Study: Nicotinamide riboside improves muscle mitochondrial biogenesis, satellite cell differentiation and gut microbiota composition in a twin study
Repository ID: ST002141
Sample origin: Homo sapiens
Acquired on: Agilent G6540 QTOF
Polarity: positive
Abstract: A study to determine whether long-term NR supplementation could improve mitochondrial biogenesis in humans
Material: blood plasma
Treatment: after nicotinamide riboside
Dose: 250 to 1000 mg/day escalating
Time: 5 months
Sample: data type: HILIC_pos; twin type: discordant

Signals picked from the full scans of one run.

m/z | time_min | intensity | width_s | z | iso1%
800.405 | 1.10 | 5.5e2 | 6 | - | -
601.470 | 1.10 | 5.1e2 | 21 | - | -
794.597 | 1.10 | 4.0e2 | 6 | - | -
330.228 | 1.11 | 9.7e2 | 3 | - | -
707.491 | 1.11 | 9.4e2 | 11 | - | -
336.316 | 1.11 | 8.4e2 | 4 | - | -
64.016 | 1.11 | 6.3e2 | 12 | - | -
90.935 | 1.11 | 6.1e2 | 16 | - | -
422.349 | 1.11 | 5.1e2 | 7 | - | -
137.115 | 1.11 | 5.0e2 | 9 | - | -
290.286 | 1.11 | 5.0e2 | 10 | - | -
62.929 | 1.11 | 4.7e2 | 2 | - | -
515.415 | 1.11 | 4.7e2 | 5 | - | -
142.097 | 1.11 | 4.1e2 | 6 | - | -
208.170 | 1.11 | 3.8e2 | 13 | - | -
143.120 | 1.12 | 7.4e2 | 5 | - | -
381.341 | 1.12 | 6.8e2 | 15 | - | -
229.200 | 1.12 | 4.8e2 | 4 | - | -
168.121 | 1.12 | 4.3e2 | 4 | - | -
272.233 | 1.12 | 4.3e2 | 9 | - | -
488.275 | 1.13 | 1.4e3 | 5 | - | -
472.303 | 1.13 | 9.4e2 | 4 | - | -
584.261 | 1.13 | 3.8e2 | 14 | - | -
645.495 | 1.14 | 1.9e3 | 4 | 1 | 35
226.178 | 1.14 | 7.6e2 | 16 | - | -
164.103 | 1.14 | 7.5e2 | 4 | - | -
153.101 | 1.14 | 4.1e2 | 5 | - | -
284.186 | 1.15 | 2.0e3 | 6 | 1 | 22
272.186 | 1.15 | 1.9e3 | 4 | - | -
282.280 | 1.15 | 7.1e2 | 16 | - | -
633.494 | 1.15 | 4.1e2 | 4 | - | -
710.205 | 1.15 | 3.9e2 | 12 | - | -
440.358 | 1.15 | 3.9e2 | 4 | - | -
195.149 | 1.16 | 8.2e2 | 15 | - | -
237.233 | 1.16 | 6.8e2 | 17 | - | -
251.155 | 1.16 | 6.5e2 | 5 | - | -
209.164 | 1.16 | 5.7e2 | 10 | - | -
156.138 | 1.16 | 5.4e2 | 4 | - | -
708.497 | 1.16 | 5.4e2 | 29 | - | -
316.249 | 1.16 | 4.6e2 | 10 | - | -
111.092 | 1.16 | 4.3e2 | 19 | - | -
89.059 | 1.16 | 4.1e2 | 7 | - | -
585.371 | 1.17 | 9.3e2 | 3 | - | -
74.096 | 1.17 | 8.1e2 | 6 | - | -
266.221 | 1.17 | 7.5e2 | 5 | - | -
206.191 | 1.17 | 6.0e2 | 20 | - | -
141.102 | 1.17 | 4.8e2 | 4 | - | -
794.600 | 1.17 | 4.4e2 | 9 | - | -
172.955 | 1.17 | 4.4e2 | 11 | - | -
410.348 | 1.17 | 4.1e2 | 7 | - | -
302.197 | 1.18 | 1.9e3 | 3 | - | -
100.112 | 1.18 | 7.5e2 | 5 | - | -
100.076 | 1.18 | 7.5e2 | 4 | - | -
145.985 | 1.18 | 6.5e2 | 10 | - | -
122.080 | 1.18 | 6.3e2 | 4 | - | -
385.349 | 1.18 | 5.2e2 | 4 | - | -
300.202 | 1.18 | 4.7e2 | 3 | - | -
542.431 | 1.18 | 4.4e2 | 4 | - | -
334.309 | 1.18 | 4.3e2 | 15 | - | -
185.164 | 1.18 | 4.1e2 | 13 | - | -
439.382 | 1.19 | 1.5e3 | 130 | - | -
226.159 | 1.19 | 1.4e3 | 41 | - | -
358.092 | 1.19 | 8.4e2 | 4 | - | -
551.392 | 1.19 | 8.3e2 | 3 | - | -
285.299 | 1.19 | 7.9e2 | 8 | - | -
109.076 | 1.19 | 7.1e2 | 15 | - | -
378.323 | 1.19 | 6.2e2 | 10 | - | -
266.225 | 1.19 | 6.2e2 | 9 | - | -
538.387 | 1.19 | 5.9e2 | 3 | - | -
185.128 | 1.19 | 5.8e2 | 4 | - | -
116.107 | 1.19 | 5.4e2 | 3 | - | -
168.124 | 1.19 | 5.2e2 | 4 | - | -
732.549 | 1.19 | 5.1e2 | 21 | - | -
608.462 | 1.19 | 5.0e2 | 4 | - | -
266.105 | 1.19 | 4.1e2 | 5 | - | -
213.196 | 1.19 | 4.0e2 | 6 | - | -
606.450 | 1.20 | 1.1e3 | 3 | - | -
391.285 | 1.20 | 7.9e2 | 11 | - | -
346.260 | 1.20 | 6.7e2 | 6 | - | -
162.127 | 1.20 | 6.3e2 | 11 | - | -
676.282 | 1.20 | 6.3e2 | 2 | - | -
328.213 | 1.20 | 4.2e2 | 5 | - | -
213.114 | 1.20 | 4.2e2 | 6 | - | -
234.096 | 1.20 | 4.0e2 | 5 | - | -
566.322 | 1.21 | 1.0e3 | 4 | 1 | 40
582.296 | 1.21 | 7.2e2 | 2 | - | -
396.359 | 1.21 | 4.9e2 | 13 | - | -
562.328 | 1.22 | 1.9e3 | 4 | - | -
1067.703 | 1.22 | 1.5e3 | 3 | - | -
595.349 | 1.22 | 1.1e3 | 5 | 1 | 56
243.135 | 1.22 | 7.9e2 | 13 | - | -
203.064 | 1.22 | 7.6e2 | 18 | - | -
402.285 | 1.22 | 7.1e2 | 4 | - | -
229.196 | 1.22 | 6.3e2 | 13 | - | -
195.185 | 1.22 | 6.2e2 | 10 | - | -
617.466 | 1.22 | 5.8e2 | 4 | - | -
213.141 | 1.22 | 4.9e2 | 10 | - | -
532.436 | 1.22 | 4.6e2 | 8 | - | -
200.166 | 1.22 | 4.2e2 | 10 | - | -
1003.707 | 1.23 | 1.4e3 | 3 | 1 | 43
